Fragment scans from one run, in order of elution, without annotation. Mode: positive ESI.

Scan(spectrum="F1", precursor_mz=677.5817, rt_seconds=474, mz=[677.583,59.062,579.524,579.549,617.183], rel_int=[999,206,126,75,29])

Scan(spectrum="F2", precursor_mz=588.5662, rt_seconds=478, mz=[553.509,314.277,315.281,313.276,571.518], rel_int=[999,487,317,229,62])

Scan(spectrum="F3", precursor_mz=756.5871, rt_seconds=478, mz=[756.584,337.275,420.318,615.575,184.073,615.559,460.294,365.308,483.365,577.528,739.561,697.516,551.487], rel_int=[999,218,128,70,52,37,25,22,18,16,12,12,10])

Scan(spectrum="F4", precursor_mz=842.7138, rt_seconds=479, mz=[184.073,784.585,766.656,604.578,783.550,835.665,59.064,790.616,784.655,823.633,839.978,604.616,575.498,784.693,824.696], rel_int=[999,994,214,84,83,83,76,65,65,62,50,48,47,46,45])

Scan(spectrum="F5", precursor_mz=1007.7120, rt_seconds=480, mz=[813.679,1007.713,184.073], rel_int=[999,296,133])

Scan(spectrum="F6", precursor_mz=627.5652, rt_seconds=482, mz=[609.591,617.500,339.285,522.429,59.063,327.254,577.523,522.451,617.529,591.581,328.252,550.488,522.481,254.245,592.538,356.297,354.262,353.273,95.088,592.515,195.032,610.528,382.306,264.266,438.381,410.344,384.306,381.296,213.170,355.064,354.286,353.288,313.282,610.544,236.237,384.326], rel_int=[999,777,407,399,396,366,265,257,251,235,208,194,189,183,179,174,156,156,134,134,103,102,90,90,87,84,81,81,81,78,78,78,73,68,64,54])

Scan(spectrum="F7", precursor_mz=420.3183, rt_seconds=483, mz=[420.320,411.313,162.947,411.335,264.267,367.330,385.343,385.313,222.013,325.044,288.200,385.325,149.031,136.935,313.008,184.079,403.319,403.309,403.342,164.078,149.021,57.075,93.070,91.053,180.959,411.826,362.378], rel_int=[999,199,162,117,105,93,91,80,76,71,55,41,39,38,33,31,28,19,19,18,17,14,13,13,12,9,9])

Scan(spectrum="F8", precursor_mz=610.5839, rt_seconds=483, mz=[575.496,313.271,311.258,610.592,337.275,59.063,339.287,236.241,369.345,355.058], rel_int=[999,279,245,205,184,128,97,55,54,48])

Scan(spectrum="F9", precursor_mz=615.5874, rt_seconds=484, mz=[580.526,341.294,315.279,314.276,340.292,342.298,316.282,598.535,313.271,578.518,339.290,579.521], rel_int=[999,234,205,187,177,120,101,84,69,67,65,46])

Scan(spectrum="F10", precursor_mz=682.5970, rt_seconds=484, mz=[682.599,88.076,665.459,609.396,664.617,553.322,497.272,577.588,339.298,680.381,646.596,552.316,496.263,577.557,617.510,608.379,664.652,665.607,646.657,369.349,535.450,70.064], rel_int=[999,333,263,80,49,47,45,38,36,35,32,28,27,23,19,18,17,15,15,14,14,14])

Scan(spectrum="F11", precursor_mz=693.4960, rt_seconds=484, mz=[633.474,321.210,576.577,377.230,295.192,594.574,339.222,236.238,691.328], rel_int=[999,897,339,209,164,146,114,82,43])

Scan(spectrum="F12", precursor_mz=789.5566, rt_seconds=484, mz=[195.036,184.074,116.968], rel_int=[999,239,60])

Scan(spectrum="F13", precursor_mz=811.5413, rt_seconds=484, mz=[617.509,217.018,793.668,184.074,631.618,262.253,613.599,752.591], rel_int=[999,449,420,186,169,65,44,42])

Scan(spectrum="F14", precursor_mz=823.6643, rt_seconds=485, mz=[823.661,764.590,640.597], rel_int=[999,306,152])

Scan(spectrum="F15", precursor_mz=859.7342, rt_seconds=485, mz=[801.680,859.728,184.073], rel_int=[999,187,169])

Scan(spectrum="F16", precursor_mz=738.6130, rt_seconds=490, mz=[738.603,577.514,465.336,369.348,439.308,439.337,680.525,467.380,721.556,580.533,549.491,451.345,493.397,579.524,563.491,580.552,371.353,703.610,605.553,265.254,720.587,703.543,678.479,335.217,465.395,685.598,479.382], rel_int=[999,267,203,143,98,89,46,35,33,27,25,25,21,20,19,18,18,16,13,13,13,13,13,12,12,11,11])

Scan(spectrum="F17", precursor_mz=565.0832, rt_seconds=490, mz=[371.053,195.035,329.005,565.085,310.999,353.042], rel_int=[999,251,124,92,49,41])

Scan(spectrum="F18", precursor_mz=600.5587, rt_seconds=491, mz=[565.516,600.563,327.289,313.272,583.525,341.305,299.261], rel_int=[999,562,270,254,60,51,51])

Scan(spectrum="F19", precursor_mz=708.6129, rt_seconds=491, mz=[708.608,88.077,603.579,621.608,593.523,663.456,100.115,691.534,621.552,587.036,262.260,648.449,621.584,602.571,337.284,70.067,609.591,607.404], rel_int=[999,230,120,81,68,48,46,24,23,23,21,18,17,17,17,15,11,11])

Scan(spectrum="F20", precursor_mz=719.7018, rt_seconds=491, mz=[602.585,659.489,321.211,620.596,262.253,319.193,584.576,377.243,375.221,339.218,572.580,661.521,405.327,377.228], rel_int=[999,782,532,339,268,140,119,85,81,71,60,50,50,40])

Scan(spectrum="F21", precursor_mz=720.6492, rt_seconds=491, mz=[720.642,100.113,579.530,603.587,660.496,321.211,322.211,83.087,621.589,369.343,262.253,718.331,184.073,320.194,602.574], rel_int=[999,295,161,120,74,44,34,29,28,25,24,19,16,15,12])

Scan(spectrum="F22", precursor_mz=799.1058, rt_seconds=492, mz=[411.045,780.666,217.017,618.616,781.666,264.269,605.073,799.097,619.619,600.607,636.621,587.060,250.255,601.609,282.278], rel_int=[999,965,572,503,441,348,323,189,170,135,71,54,53,49,41])

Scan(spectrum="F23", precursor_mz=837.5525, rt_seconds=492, mz=[778.604,643.525,654.611,837.553,217.017], rel_int=[999,737,475,277,174])

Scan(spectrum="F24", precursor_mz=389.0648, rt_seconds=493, mz=[195.036,116.969,371.055,389.066,134.979], rel_int=[999,283,205,53,47])

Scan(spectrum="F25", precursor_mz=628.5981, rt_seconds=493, mz=[628.593,593.539,262.252,264.270,610.584,340.293,341.293,329.297,339.290,327.291,610.607,598.593,328.302,328.288,626.551,252.273,611.548,280.272,282.276,250.253,280.258,411.332], rel_int=[999,238,148,46,44,37,37,33,25,25,24,22,22,21,19,19,18,15,14,14,14,10])

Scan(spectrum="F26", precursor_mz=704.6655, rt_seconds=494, mz=[704.661,59.062,628.600,184.071,646.623,702.386,336.250,337.280,335.219,674.854,669.614], rel_int=[999,115,44,33,22,10,8,8,6,6,6])

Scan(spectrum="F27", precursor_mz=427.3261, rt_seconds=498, mz=[427.326,418.323,162.946,264.269,240.030,86.098,344.988,406.334,324.914,232.999,222.025,118.920,409.327,184.078,136.937,295.227,93.072,104.106,308.214], rel_int=[999,264,133,116,43,24,23,22,22,16,16,16,15,15,14,13,12,11,11])

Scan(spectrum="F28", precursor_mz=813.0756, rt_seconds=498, mz=[184.073,794.688,810.613,788.618,779.603,794.746,795.648,809.637,632.633,278.286,795.697,614.600,788.657,654.603,632.615,626.603,811.064], rel_int=[999,258,166,117,96,90,79,78,76,73,70,65,47,46,45,45,41])

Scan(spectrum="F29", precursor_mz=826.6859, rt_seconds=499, mz=[815.698,778.606,184.073,654.614,816.703], rel_int=[999,326,251,160,134])

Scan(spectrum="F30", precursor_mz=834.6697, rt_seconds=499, mz=[834.670,805.132,614.618,632.635,184.075,361.275,474.371,693.615,794.579,776.646,518.861,832.005,775.512,805.653,651.530,816.653,392.384,831.880,693.587,832.508], rel_int=[999,55,51,49,31,30,23,20,16,14,12,12,11,10,9,8,8,7,6,5])

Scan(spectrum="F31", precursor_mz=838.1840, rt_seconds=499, mz=[778.606,779.609,654.611,655.615,838.184], rel_int=[999,856,654,421,152])

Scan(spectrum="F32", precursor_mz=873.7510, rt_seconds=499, mz=[815.696,184.073,873.746], rel_int=[999,176,168])

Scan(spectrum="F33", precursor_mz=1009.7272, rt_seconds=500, mz=[815.697,1009.727,184.073], rel_int=[999,258,130])

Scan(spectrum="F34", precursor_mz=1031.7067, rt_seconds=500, mz=[837.678,1031.713,778.605], rel_int=[999,198,112])

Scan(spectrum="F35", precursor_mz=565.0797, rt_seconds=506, mz=[371.054,195.036,329.008,565.080], rel_int=[999,268,126,106])

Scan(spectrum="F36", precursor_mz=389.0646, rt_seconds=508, mz=[195.036,116.968,371.054,389.065], rel_int=[999,296,197,62])

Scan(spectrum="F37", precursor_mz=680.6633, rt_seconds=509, mz=[680.663,59.063,663.449,604.603,607.386,551.327,381.296,495.262,662.653,264.268,622.608,603.532,439.204], rel_int=[999,215,169,65,59,38,34,26,22,21,18,10,10])

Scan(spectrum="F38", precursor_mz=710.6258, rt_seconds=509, mz=[605.608,710.636,623.612,264.271,265.269,604.593,88.077,644.594,692.663,623.640,674.629,611.615,631.603,622.620,413.320,622.592,280.268], rel_int=[999,996,293,227,197,170,142,111,106,91,84,80,73,60,53,48,43])

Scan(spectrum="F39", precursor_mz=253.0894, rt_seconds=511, mz=[195.036,116.968,59.063,253.088,134.978], rel_int=[999,734,390,104,62])

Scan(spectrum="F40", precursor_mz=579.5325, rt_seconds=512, mz=[579.531,284.294,296.291,71.089,267.267,239.237,577.755,253.247,85.103,95.087,459.005,137.133,385.378,83.084], rel_int=[999,125,16,15,14,11,9,8,7,7,6,6,6,6])

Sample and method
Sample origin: Homo sapiens
Method: positive mode QTOF
Material: fasted plasma
Clinical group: bipolar disorder (type I)
Project: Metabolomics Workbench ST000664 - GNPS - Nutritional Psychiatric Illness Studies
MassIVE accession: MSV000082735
